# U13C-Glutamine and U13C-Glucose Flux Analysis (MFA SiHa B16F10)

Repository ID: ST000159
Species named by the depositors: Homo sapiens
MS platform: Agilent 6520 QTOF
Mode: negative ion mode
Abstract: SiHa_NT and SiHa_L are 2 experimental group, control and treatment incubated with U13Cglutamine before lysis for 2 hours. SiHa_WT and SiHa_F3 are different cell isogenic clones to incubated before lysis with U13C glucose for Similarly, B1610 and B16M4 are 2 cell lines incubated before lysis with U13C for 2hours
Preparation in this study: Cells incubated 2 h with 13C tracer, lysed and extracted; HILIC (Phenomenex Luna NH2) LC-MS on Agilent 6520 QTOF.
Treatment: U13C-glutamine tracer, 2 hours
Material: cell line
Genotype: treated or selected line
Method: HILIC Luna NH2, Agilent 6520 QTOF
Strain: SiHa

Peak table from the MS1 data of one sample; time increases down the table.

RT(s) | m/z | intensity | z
243 | 449.276 | 1.5e3 | -
243 | 240.064 | 1.0e3 | -
244 | 277.018 | 2.0e3 | -
244 | 831.503 | 1.7e3 | 1
244 | 356.171 | 1.6e3 | 1
244 | 805.485 | 9.7e2 | 1
245 | 213.185 | 1.6e3 | -
245 | 241.211 | 1.1e3 | -
245 | 162.049 | 1.0e3 | -
246 | 334.145 | 1.2e3 | -
247 | 359.120 | 2.5e3 | -
247 | 559.185 | 1.5e3 | -
247 | 869.550 | 1.0e3 | 1
248 | 149.045 | 2.5e3 | -
248 | 107.036 | 2.3e3 | -
248 | 549.177 | 2.2e3 | -
248 | 623.415 | 1.9e3 | -
248 | 239.074 | 1.2e3 | -
249 | 299.257 | 2.3e3 | -
249 | 299.136 | 1.8e3 | 1
249 | 400.125 | 1.5e3 | -
249 | 293.173 | 1.5e3 | -
249 | 205.053 | 1.5e3 | -
249 | 228.065 | 1.3e3 | -
249 | 871.542 | 1.2e3 | 1
249 | 226.076 | 1.1e3 | -
249 | 343.164 | 1.1e3 | -
250 | 199.170 | 3.1e3 | 1
250 | 247.058 | 2.0e3 | -
251 | 95.014 | 2.7e3 | -
251 | 148.991 | 2.5e3 | -
251 | 789.534 | 1.9e3 | 1
251 | 356.173 | 1.9e3 | -
251 | 87.010 | 1.3e3 | -
251 | 326.035 | 1.1e3 | -
252 | 463.094 | 2.8e3 | -
252 | 463.327 | 1.2e3 | -
252 | 358.954 | 1.0e3 | -
253 | 293.176 | 1.9e3 | -
253 | 847.539 | 1.6e3 | 1
253 | 307.084 | 1.5e3 | -
253 | 183.076 | 1.1e3 | -
254 | 808.507 | 3.1e3 | 1
254 | 235.181 | 1.1e3 | -
254 | 240.067 | 1.0e3 | -
254 | 223.019 | 9.9e2 | -
255 | 247.061 | 2.1e3 | -
255 | 136.016 | 1.8e3 | -
255 | 219.044 | 1.3e3 | -
255 | 821.524 | 1.1e3 | -
255 | 284.166 | 1.1e3 | -
256 | 118.981 | 1.7e3 | -
256 | 482.289 | 1.4e3 | -
256 | 263.003 | 1.2e3 | -
257 | 424.202 | 2.3e3 | 1
257 | 265.022 | 9.8e2 | -
258 | 151.043 | 2.2e3 | -
258 | 225.085 | 1.2e3 | -
258 | 899.565 | 1.1e3 | 1
258 | 445.083 | 1.1e3 | -
259 | 120.038 | 2.3e3 | -
259 | 244.137 | 1.8e3 | -
259 | 880.021 | 1.5e3 | -
259 | 400.119 | 1.2e3 | -
260 | 968.001 | 1.1e3 | -
261 | 291.097 | 1.2e3 | -
261 | 313.163 | 1.0e3 | -
261 | 220.062 | 1.0e3 | -
261 | 150.933 | 9.7e2 | -
262 | 776.548 | 2.1e3 | 1
262 | 873.554 | 1.9e3 | 1
262 | 356.116 | 1.6e3 | -
262 | 401.124 | 1.1e3 | -
263 | 775.549 | 2.5e3 | -
263 | 802.559 | 1.0e3 | -
265 | 185.154 | 1.6e3 | -
267 | 738.506 | 1.2e3 | -
267 | 225.083 | 1.2e3 | -
267 | 849.560 | 1.0e3 | 1
268 | 792.548 | 1.5e3 | -
268 | 170.079 | 1.4e3 | -
269 | 283.170 | 2.2e3 | -
269 | 210.074 | 1.7e3 | -
270 | 353.136 | 1.1e3 | -
270 | 343.162 | 1.0e3 | -
271 | 441.134 | 1.7e3 | 1
271 | 343.166 | 1.1e3 | -
272 | 297.245 | 1.0e3 | -
273 | 298.145 | 1.9e3 | -
273 | 466.169 | 1.1e3 | -
273 | 166.048 | 1.1e3 | -
273 | 292.890 | 1.0e3 | -
273 | 248.058 | 1.0e3 | -
274 | 688.491 | 1.3e3 | -
275 | 271.227 | 2.8e3 | -
275 | 290.045 | 2.1e3 | -
275 | 601.233 | 1.1e3 | -
275 | 214.050 | 1.0e3 | -
275 | 914.582 | 9.8e2 | -
276 | 269.206 | 1.3e3 | -
277 | 290.042 | 2.9e3 | 1
277 | 254.126 | 2.0e3 | -
277 | 150.056 | 1.9e3 | -
277 | 336.896 | 1.6e3 | 1
277 | 283.183 | 1.4e3 | -
277 | 849.555 | 1.2e3 | -
277 | 875.570 | 9.9e2 | -
277 | 328.000 | 9.7e2 | -
278 | 286.101 | 1.6e3 | -
279 | 600.235 | 2.4e3 | -
279 | 765.531 | 1.8e3 | -
279 | 466.173 | 1.6e3 | -
280 | 138.020 | 3.0e3 | -
280 | 314.103 | 1.2e3 | -
280 | 691.975 | 1.1e3 | -
280 | 343.158 | 1.1e3 | -
280 | 146.080 | 1.1e3 | -
281 | 234.045 | 2.6e3 | -
281 | 479.176 | 1.5e3 | 1
281 | 174.055 | 1.0e3 | -
282 | 913.578 | 1.7e3 | -
282 | 186.974 | 1.2e3 | -
282 | 793.307 | 1.1e3 | 1
283 | 312.018 | 1.8e3 | -
284 | 847.615 | 1.7e3 | -
284 | 166.050 | 1.1e3 | -
285 | 156.064 | 2.2e3 | -
286 | 115.076 | 1.0e3 | -
287 | 235.181 | 2.1e3 | -
287 | 874.630 | 9.8e2 | -
288 | 93.035 | 2.3e3 | -
288 | 269.141 | 1.8e3 | -
288 | 156.945 | 1.3e3 | -
288 | 848.617 | 1.1e3 | -
289 | 773.532 | 1.8e3 | -
289 | 216.039 | 1.7e3 | -
290 | 793.543 | 1.6e3 | -
290 | 715.511 | 1.6e3 | 1
290 | 173.117 | 1.4e3 | -
290 | 311.144 | 1.3e3 | -
290 | 840.566 | 1.3e3 | -
290 | 329.150 | 1.2e3 | -
291 | 223.027 | 1.4e3 | -
291 | 291.100 | 1.3e3 | 1
292 | 186.972 | 1.2e3 | -
292 | 225.076 | 1.2e3 | -
292 | 221.077 | 1.2e3 | -
292 | 202.054 | 1.0e3 | -
292 | 902.583 | 9.9e2 | -
293 | 873.627 | 2.1e3 | -
293 | 120.038 | 1.9e3 | -
293 | 249.031 | 1.6e3 | -
293 | 227.998 | 1.1e3 | -
294 | 209.069 | 1.2e3 | -
294 | 130.191 | 1.1e3 | -
295 | 772.527 | 3.1e3 | -
296 | 901.580 | 1.9e3 | -
296 | 318.129 | 1.7e3 | -
297 | 483.171 | 1.3e3 | 1
297 | 413.132 | 9.7e2 | -
298 | 862.564 | 1.6e3 | -
299 | 171.014 | 1.2e3 | -
300 | 263.012 | 1.4e3 | -
300 | 635.207 | 1.1e3 | 1
300 | 442.138 | 1.1e3 | -
301 | 819.562 | 1.7e3 | 1
301 | 465.160 | 1.7e3 | -
302 | 283.109 | 1.5e3 | -
303 | 242.014 | 1.5e3 | -
303 | 325.032 | 1.2e3 | -
304 | 338.038 | 2.6e3 | -
304 | 216.037 | 2.2e3 | -
304 | 443.131 | 1.6e3 | -
304 | 867.591 | 1.2e3 | -
305 | 208.071 | 2.6e3 | -
305 | 173.078 | 1.2e3 | -
305 | 263.005 | 1.1e3 | -
306 | 303.132 | 2.1e3 | -
307 | 317.124 | 2.8e3 | -
307 | 152.043 | 1.9e3 | -
307 | 895.614 | 1.1e3 | -
307 | 319.121 | 1.0e3 | -
308 | 891.586 | 1.9e3 | -
308 | 274.051 | 1.0e3 | -
309 | 143.107 | 2.4e3 | -
310 | 351.132 | 2.3e3 | -
310 | 318.122 | 2.1e3 | -
310 | 740.522 | 1.6e3 | 1
310 | 209.075 | 1.1e3 | -
310 | 921.632 | 1.0e3 | -
311 | 283.109 | 1.8e3 | -
311 | 103.055 | 1.1e3 | -
311 | 192.068 | 1.1e3 | -
311 | 339.039 | 1.1e3 | -
312 | 290.048 | 1.3e3 | -
312 | 843.588 | 1.1e3 | -
313 | 499.290 | 2.3e3 | 1
313 | 377.152 | 1.6e3 | -
313 | 382.092 | 1.3e3 | -
313 | 311.133 | 1.2e3 | -
313 | 260.057 | 1.0e3 | -
313 | 223.023 | 1.0e3 | -
313 | 355.111 | 9.6e2 | -
314 | 390.152 | 3.1e3 | -
314 | 333.104 | 1.3e3 | -
314 | 212.078 | 1.2e3 | -
314 | 916.599 | 1.0e3 | -
315 | 171.134 | 1.7e3 | -
315 | 334.146 | 1.4e3 | -
316 | 351.034 | 2.9e3 | -
316 | 246.074 | 2.4e3 | -
316 | 334.142 | 1.7e3 | -
316 | 291.099 | 1.2e3 | -
316 | 142.065 | 1.2e3 | -
317 | 356.131 | 2.3e3 | 1
317 | 429.164 | 1.5e3 | -
317 | 263.006 | 1.3e3 | -
318 | 369.117 | 2.6e3 | -
318 | 356.136 | 2.0e3 | -
318 | 915.596 | 1.7e3 | -
319 | 400.117 | 1.4e3 | -
320 | 225.066 | 3.2e3 | -
320 | 332.109 | 1.7e3 | -
321 | 351.039 | 2.4e3 | -
321 | 406.149 | 1.7e3 | -
321 | 239.215 | 1.1e3 | -
321 | 363.006 | 1.0e3 | -
321 | 174.056 | 1.0e3 | -
322 | 216.035 | 2.0e3 | -
322 | 150.043 | 1.8e3 | -
322 | 249.033 | 1.8e3 | -
323 | 360.011 | 2.8e3 | -
323 | 309.067 | 1.9e3 | -
323 | 415.153 | 1.9e3 | 1
323 | 549.056 | 1.1e3 | -
324 | 547.168 | 1.3e3 | -
324 | 223.016 | 1.3e3 | -
324 | 286.098 | 1.2e3 | -
324 | 355.109 | 1.1e3 | -
325 | 125.023 | 2.8e3 | -
325 | 413.129 | 2.1e3 | -
325 | 377.058 | 1.7e3 | -
325 | 470.083 | 1.5e3 | -
325 | 387.002 | 1.3e3 | -
325 | 290.056 | 1.2e3 | -
325 | 243.171 | 1.0e3 | -
326 | 129.089 | 1.2e3 | -
327 | 471.079 | 2.5e3 | 1
327 | 241.035 | 1.8e3 | -
327 | 317.118 | 1.1e3 | -
327 | 199.167 | 1.0e3 | -
327 | 554.168 | 1.0e3 | -
328 | 398.117 | 1.7e3 | -
328 | 351.031 | 1.2e3 | -
328 | 230.043 | 9.8e2 | -
329 | 842.589 | 2.9e3 | -
329 | 362.008 | 2.2e3 | -
329 | 555.156 | 1.5e3 | -
329 | 117.019 | 1.4e3 | -
329 | 174.060 | 1.3e3 | -
329 | 621.308 | 1.0e3 | -
330 | 261.057 | 2.2e3 | -
330 | 298.990 | 1.9e3 | -
330 | 318.117 | 1.7e3 | -
330 | 194.938 | 1.1e3 | -
331 | 177.040 | 2.3e3 | -
331 | 465.170 | 1.6e3 | -
332 | 322.009 | 1.6e3 | -
332 | 330.106 | 1.4e3 | -
332 | 241.080 | 1.2e3 | -
332 | 133.052 | 9.8e2 | -
333 | 141.017 | 3.1e3 | -
333 | 350.090 | 2.4e3 | -
333 | 284.032 | 2.0e3 | -
333 | 171.133 | 1.6e3 | -
333 | 159.029 | 1.1e3 | -
333 | 230.048 | 9.8e2 | -
334 | 345.129 | 1.5e3 | -
334 | 205.051 | 1.3e3 | -
334 | 188.036 | 1.2e3 | -
334 | 387.006 | 1.1e3 | -
335 | 775.550 | 1.6e3 | -
335 | 698.510 | 1.2e3 | -
335 | 209.067 | 1.0e3 | -
336 | 61.989 | 2.2e3 | -
336 | 363.008 | 1.1e3 | -
337 | 361.116 | 1.0e3 | -
337 | 129.090 | 1.0e3 | -
338 | 202.050 | 1.2e3 | -
339 | 294.113 | 1.0e3 | -
340 | 291.099 | 1.1e3 | -
340 | 436.167 | 1.1e3 | -
340 | 194.903 | 9.6e2 | -
341 | 436.160 | 9.7e2 | -
342 | 337.061 | 2.6e3 | -
342 | 804.576 | 2.1e3 | 1
342 | 257.038 | 1.1e3 | -
342 | 230.044 | 9.9e2 | -
344 | 194.932 | 1.3e3 | -
344 | 272.101 | 1.2e3 | -
344 | 237.090 | 9.9e2 | -
345 | 597.304 | 2.3e3 | -
345 | 843.593 | 1.5e3 | -
345 | 844.579 | 1.3e3 | -
345 | 398.121 | 1.3e3 | -
345 | 171.135 | 1.2e3 | -
346 | 286.103 | 1.0e3 | -
347 | 776.573 | 2.5e3 | -
348 | 263.011 | 2.3e3 | -
348 | 806.560 | 1.1e3 | -
349 | 253.022 | 1.5e3 | -
349 | 368.111 | 1.1e3 | -
351 | 778.561 | 1.8e3 | -
351 | 830.589 | 1.5e3 | -
352 | 156.945 | 1.9e3 | -
353 | 826.587 | 1.2e3 | 1
354 | 233.044 | 1.2e3 | -
356 | 389.308 | 1.7e3 | -
356 | 204.084 | 1.1e3 | -
357 | 443.134 | 1.2e3 | -
357 | 325.034 | 1.2e3 | -
358 | 406.157 | 1.7e3 | -
358 | 891.595 | 1.2e3 | 1
359 | 311.001 | 1.8e3 | -
359 | 777.578 | 1.3e3 | -
362 | 852.606 | 1.4e3 | -
362 | 334.142 | 1.1e3 | -
363 | 305.074 | 1.7e3 | -
363 | 312.992 | 1.2e3 | -
364 | 413.126 | 1.1e3 | -
365 | 171.101 | 1.6e3 | -
365 | 344.137 | 1.5e3 | -
366 | 362.009 | 1.2e3 | -
366 | 272.099 | 1.2e3 | -
367 | 289.059 | 2.7e3 | -
367 | 377.083 | 1.7e3 | -
367 | 802.590 | 1.3e3 | 1
368 | 249.033 | 2.3e3 | -
368 | 337.898 | 1.4e3 | -
369 | 305.071 | 1.5e3 | -
369 | 210.921 | 1.2e3 | -
369 | 286.103 | 1.1e3 | -
369 | 338.896 | 1.0e3 | -
370 | 387.171 | 1.1e3 | -
370 | 337.895 | 1.0e3 | -
370 | 428.107 | 1.0e3 | -
371 | 791.549 | 1.7e3 | -
371 | 192.986 | 1.1e3 | -
372 | 392.290 | 1.7e3 | -
373 | 331.267 | 2.5e3 | 1
373 | 243.082 | 1.5e3 | -
373 | 233.045 | 1.4e3 | -
373 | 398.119 | 1.2e3 | -
373 | 826.595 | 1.0e3 | -
374 | 432.145 | 2.0e3 | -
374 | 356.994 | 1.1e3 | -
375 | 263.013 | 2.4e3 | -
375 | 443.129 | 1.5e3 | -
375 | 306.075 | 1.4e3 | -
375 | 146.081 | 1.1e3 | -
376 | 174.058 | 1.7e3 | -
378 | 177.042 | 1.9e3 | -
378 | 377.085 | 1.2e3 | -
378 | 312.988 | 1.0e3 | -
379 | 176.980 | 1.1e3 | -
379 | 319.113 | 1.1e3 | -
380 | 868.603 | 1.2e3 | -
381 | 285.043 | 2.5e3 | -
382 | 292.072 | 1.8e3 | -
382 | 356.994 | 1.1e3 | -
382 | 833.525 | 1.1e3 | -
383 | 155.946 | 2.6e3 | -
383 | 125.002 | 9.9e2 | -
384 | 762.552 | 9.6e2 | -
385 | 263.011 | 2.5e3 | -
385 | 833.519 | 1.2e3 | -
385 | 282.036 | 9.8e2 | -
386 | 430.061 | 2.6e3 | -
386 | 197.020 | 2.0e3 | -
386 | 243.083 | 1.6e3 | -
386 | 330.914 | 9.8e2 | -
387 | 335.901 | 1.5e3 | -
387 | 353.087 | 1.2e3 | -
387 | 294.890 | 1.0e3 | -
389 | 832.517 | 1.9e3 | -
389 | 242.172 | 1.4e3 | -
389 | 428.108 | 1.4e3 | -
389 | 297.028 | 9.7e2 | -
390 | 319.103 | 1.2e3 | -
393 | 274.055 | 1.1e3 | -
394 | 345.138 | 2.5e3 | 1
394 | 208.936 | 1.5e3 | -
395 | 256.094 | 3.0e3 | -
395 | 292.075 | 1.3e3 | -
395 | 171.137 | 1.2e3 | -
395 | 380.905 | 1.2e3 | -
396 | 194.935 | 2.1e3 | -
396 | 725.527 | 1.5e3 | -
397 | 310.901 | 1.7e3 | -
397 | 217.028 | 1.4e3 | -
